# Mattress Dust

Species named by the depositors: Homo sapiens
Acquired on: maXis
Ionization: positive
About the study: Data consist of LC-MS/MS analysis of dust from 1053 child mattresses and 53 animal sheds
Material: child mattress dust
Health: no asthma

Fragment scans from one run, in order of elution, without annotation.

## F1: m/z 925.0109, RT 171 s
922.0107 999
923.0137 385
789.9916 83

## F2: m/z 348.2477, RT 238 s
199.1326 999
303.1809 215
288.2145 211
200.1354 165

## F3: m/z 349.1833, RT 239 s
349.1831 999
199.1317 110
303.1812 29
288.2155 25

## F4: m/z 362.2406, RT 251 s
362.2406 999

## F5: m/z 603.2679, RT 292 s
415.1628 999
245.0694 488
263.0793 396
227.0588 360
416.1665 206
246.0726 69
228.0611 50
433.1716 41

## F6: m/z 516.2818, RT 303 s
516.2822 999
513.7739 71

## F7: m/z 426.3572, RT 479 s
307.2621 999
426.3575 241
308.2652 231
109.1016 83
405.1597 71
95.0871 64
137.1314 60
107.0846 46

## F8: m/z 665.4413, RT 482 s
665.4430 999
355.1508 454
357.1464 76
356.1551 43

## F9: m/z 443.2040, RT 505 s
443.2037 999
142.9387 175
363.2465 95

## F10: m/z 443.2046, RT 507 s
443.2044 999
142.9387 141
363.2470 58
419.1747 26

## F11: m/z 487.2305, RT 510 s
487.2316 999
419.1768 176
142.9389 145
401.1675 99
437.1868 95
365.1443 66
367.2818 55
383.1577 41
438.1869 38
420.1790 37
407.2754 37
384.1619 28
383.2713 23
366.1476 22

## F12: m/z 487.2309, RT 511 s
487.2311 999
419.1758 146
142.9377 102
367.2820 85
437.1884 81
383.1540 66
401.1638 64
365.1454 59
407.2749 58
438.1956 27
420.1798 24

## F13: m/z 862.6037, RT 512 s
398.3618 999
309.2783 394
399.3647 296
310.2820 110
385.2958 87
400.3644 71

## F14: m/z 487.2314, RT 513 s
487.2306 999
419.1766 198
142.9365 150
401.1645 140
437.1885 118
383.1552 100
365.1436 86
407.2729 67
367.2784 59
420.1780 45
402.1671 42
485.2839 40
438.1903 33
421.1732 32
384.1602 31

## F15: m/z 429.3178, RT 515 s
429.3170 999
310.3075 505
309.2780 218
311.3115 159

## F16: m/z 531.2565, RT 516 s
531.2562 999
411.3047 153
142.9373 58
412.3069 35
451.2970 33

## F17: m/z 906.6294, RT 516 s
398.3618 999
309.2777 229
399.3656 213
310.2827 133
903.5677 75
531.2548 59
904.5727 52

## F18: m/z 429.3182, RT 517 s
429.3169 999
310.3086 424
311.3122 136
309.2790 124

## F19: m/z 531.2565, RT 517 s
531.2565 999
411.3082 98
412.3121 30
451.2981 29
452.3075 28
142.9395 27
413.3092 21

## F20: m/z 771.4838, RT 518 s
771.4853 999

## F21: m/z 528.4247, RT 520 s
283.2625 999
201.1126 803
528.4266 239
284.2664 210
411.3061 108
202.1153 107
445.2813 77
451.2956 77
189.0424 75
526.2428 73
157.0859 69
142.9363 65
133.0867 65
446.2850 65

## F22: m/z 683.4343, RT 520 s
683.4348 999
371.1611 48
339.1622 33

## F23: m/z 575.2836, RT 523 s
575.2820 999
283.2623 100
455.3335 97
215.1269 56
284.2677 39
495.3244 39
216.1304 29
456.3371 28
247.2062 23
572.4525 23

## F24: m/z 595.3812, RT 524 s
595.3812 999
517.3697 134
509.2697 26
518.3730 18

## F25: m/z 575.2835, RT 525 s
575.2831 999
455.3350 128
283.2633 46
215.1278 35
456.3347 26
495.3291 21
142.9392 17
284.2691 15
573.4036 14

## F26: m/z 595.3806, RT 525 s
595.3814 999
517.3708 235
518.3776 42
283.2642 22

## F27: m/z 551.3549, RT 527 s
473.3442 999
551.3545 919
474.3478 236

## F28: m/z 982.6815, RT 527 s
430.3880 999
311.2944 319
431.3909 298
312.2968 79
324.3240 54
432.3927 41

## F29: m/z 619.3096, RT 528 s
619.3098 999
499.3586 61
500.3628 19
539.3525 16
239.0863 10
617.4122 5

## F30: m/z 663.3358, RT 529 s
663.3367 999
543.3864 41
544.3902 13
563.3990 6

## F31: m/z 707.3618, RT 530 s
707.3611 999
587.4124 32
607.4254 18
184.0747 12
606.4266 12
605.4236 11
588.4144 11
133.0844 9
185.0760 8

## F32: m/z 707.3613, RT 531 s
707.3611 999
587.4111 39
606.4271 19
184.0741 15
607.4265 13
588.4150 13
605.4150 9
133.0840 9
608.4286 9
627.4047 7
177.1094 6

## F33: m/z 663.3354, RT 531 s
663.3359 999
543.3852 55
177.1085 17
563.4007 14
544.3885 12
561.3928 10
184.0737 10

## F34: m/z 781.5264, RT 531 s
781.5270 999
184.0752 25
177.1102 12
430.3921 12

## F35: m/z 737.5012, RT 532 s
737.5012 999

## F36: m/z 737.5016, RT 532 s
737.5019 999

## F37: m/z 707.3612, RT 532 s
707.3610 999
587.4150 34
177.1111 27
606.4280 23
605.4206 19
133.0851 17
607.4261 17
588.4186 15
608.4330 15
184.0743 14
339.2186 12

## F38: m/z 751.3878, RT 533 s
751.3879 999
400.3770 80
311.2940 60
401.3777 27
651.4501 24
650.4526 22
631.4391 20
312.2945 18
133.0840 12
652.4639 10
632.4342 10
649.4454 10

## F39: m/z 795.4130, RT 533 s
795.4142 999
694.4811 46
693.4764 22
695.4775 21
675.4655 16
696.4790 14
257.2471 14

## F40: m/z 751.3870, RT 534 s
751.3879 999
400.3780 136
311.2936 59
312.2937 34
401.3792 30
652.4566 25
631.4334 24
651.4559 22
650.4365 18

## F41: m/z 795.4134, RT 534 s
795.4132 999
695.4830 80
694.4761 44
400.3741 24
693.4705 20

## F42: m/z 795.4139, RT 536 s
795.4140 999
693.4874 47

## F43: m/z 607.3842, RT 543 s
607.3843 999
605.4223 599

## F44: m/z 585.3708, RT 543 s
585.3713 999
133.0863 43
283.2576 41
333.1850 37
309.2765 31
166.0903 30
582.8546 29
144.0751 29

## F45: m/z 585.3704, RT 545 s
585.3696 999
201.1115 59
311.2940 57
312.2959 49
144.0799 39

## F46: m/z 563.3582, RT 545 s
563.3576 999
561.3939 339
289.1584 53
133.0853 48
144.0753 45
177.1111 41
166.0896 25
378.2106 24
333.1849 22

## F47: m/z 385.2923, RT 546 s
385.2925 999
297.2772 43

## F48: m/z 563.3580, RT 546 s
563.3583 999
561.3958 383
166.0887 38

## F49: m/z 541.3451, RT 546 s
541.3442 999
283.2606 80
311.2946 54
187.0963 52
177.1127 49
333.1870 40
188.0995 31
312.2937 25
377.2115 24
133.0868 21
144.0767 20
284.2628 18
289.1610 18

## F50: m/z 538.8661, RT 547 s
133.0851 999
177.1115 907
311.2928 881
221.1414 771
377.2119 701
187.0950 636
144.0754 536
210.1135 448
102.0680 415
188.1037 408

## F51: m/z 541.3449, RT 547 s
541.3447 999
311.2935 247
187.0959 122
283.2619 45
312.2975 42
133.0857 35
144.0771 31
221.1371 23

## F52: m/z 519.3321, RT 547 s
519.3315 999
517.3712 219
133.0848 47
333.1859 38
474.1793 34
177.1121 32
456.1709 28
385.1811 26
144.0752 22
415.1444 20
377.2098 19

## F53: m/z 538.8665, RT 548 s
311.2941 999
133.0868 561
187.0947 500
177.1113 331
144.0751 274
377.2136 274
166.0903 207
375.1928 181
333.1888 162

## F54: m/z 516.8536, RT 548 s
177.1111 999
144.0775 662
133.0845 575
333.1859 422
289.1640 368
377.2129 316
221.1390 290
166.0877 280

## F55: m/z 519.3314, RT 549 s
519.3309 999
517.3719 117
133.0860 32
177.1109 28
474.1813 28
333.1891 27
260.1027 27
377.2160 26
144.0768 25
289.1601 20
456.1733 20

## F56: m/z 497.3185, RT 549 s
497.3187 999
177.1123 49
494.3105 34
377.2121 27
333.1875 26
133.0854 25
494.8131 24

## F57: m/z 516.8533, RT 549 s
177.1117 999
166.0902 911
377.2160 715
144.0751 667

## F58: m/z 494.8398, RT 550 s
133.0854 999
144.0758 672
333.1871 672
177.1122 649
166.0900 511
377.2155 405
289.1642 253
221.1363 249

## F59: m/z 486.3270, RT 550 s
333.1875 999
289.1594 843
177.1124 749
133.0899 682
419.2188 682
377.2141 655

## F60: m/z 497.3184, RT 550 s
497.3174 999
133.0847 42
177.1094 34
144.0755 28
494.8170 27
221.1377 23
333.1893 20
377.2187 19
166.0879 19
289.1623 18
